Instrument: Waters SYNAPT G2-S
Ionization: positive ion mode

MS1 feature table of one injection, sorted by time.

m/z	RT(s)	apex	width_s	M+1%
392.814	826	6.4e2	20	-
219.898	826	5.0e2	32	-
179.917	826	4.8e2	31	-
192.930	826	3.2e2	24	-
192.940	826	2.7e2	32	-
196.410	826	1.7e2	23	-
221.894	826	1.7e2	28	-
114.935	826	1.4e2	36	-
117.935	830	1.7e3	47	-
130.967	830	1.7e3	42	-
114.971	830	1.5e3	47	-
201.887	830	1.2e3	34	-
131.951	830	9.6e2	47	-
247.892	830	9.4e2	28	-
135.993	830	6.0e2	36	-
173.983	830	5.8e2	31	-
138.963	830	5.4e2	32	-
234.861	830	4.0e2	34	-
218.866	830	3.8e2	42	-
246.894	830	3.0e2	20	-
172.862	830	2.8e2	47	-
124.976	830	2.6e2	28	-
183.958	830	2.5e2	28	-
168.924	830	1.8e2	52	-
269.873	830	1.8e2	32	-
386.898	830	1.8e2	21	-
209.939	834	1.9e3	47	-
181.933	834	1.2e3	34	-
262.857	834	7.4e2	36	-
191.932	834	6.1e2	34	-
276.884	834	5.6e2	36	-
131.962	834	4.9e2	28	-
217.859	834	4.5e2	28	-
322.889	834	4.2e2	31	-
227.884	834	3.9e2	50	-
287.917	834	3.9e2	62	-
127.979	834	3.3e2	43	-
289.912	834	3.1e2	39	-
177.968	834	3.1e2	47	-
129.983	834	2.9e2	20	-
385.837	834	2.9e2	16	-
152.922	834	2.7e2	28	-
411.757	834	2.0e2	32	-
286.921	838	7.5e2	65	-
196.911	838	7.1e2	28	-
166.933	838	5.9e2	24	-
130.978	838	4.9e2	47	-
303.882	838	4.5e2	39	-
188.937	838	3.1e2	47	-
375.852	838	2.7e2	40	-
149.956	838	2.2e2	24	-
269.972	838	1.7e2	59	-
429.239	838	1.5e2	28	-
237.933	842	1.3e3	13	-
197.909	842	6.1e2	39	-
266.915	842	3.4e2	28	-
173.930	842	3.0e2	36	-
321.887	842	3.0e2	59	-
234.943	842	2.6e2	47	-
156.961	842	2.1e2	36	-
238.930	846	2.8e2	36	-
194.938	846	2.4e2	24	-
177.957	846	2.3e2	55	-
231.889	846	1.9e2	31	-
135.946	846	1.8e2	24	-
393.815	846	1.5e2	36	-
216.935	846	1.4e2	36	-
165.921	846	1.2e2	20	-
100.933	850	2.8e2	44	-
183.923	850	2.4e2	36	-
157.963	850	2.4e2	62	-
261.920	850	2.2e2	54	-
221.163	850	1.3e2	42	-
279.866	853	4.0e2	28	-
282.906	853	1.9e2	34	-
193.917	858	6.0e2	47	-
202.962	858	2.1e2	36	-
170.979	858	1.9e2	24	-
325.055	866	3.1e2	31	-
274.886	866	1.6e2	23	-
270.917	866	1.5e2	26	-
234.864	866	1.4e2	34	-
180.917	866	1.3e2	31	-
279.090	869	5.9e2	23	-
201.956	869	3.8e2	88	-
244.916	869	2.0e2	28	-
134.061	869	1.7e2	19	-
227.948	869	1.3e2	36	-
337.863	869	1.0e2	23	-
251.902	877	2.3e2	18	-
310.933	877	1.5e2	46	-
414.270	881	4.0e2	23	-
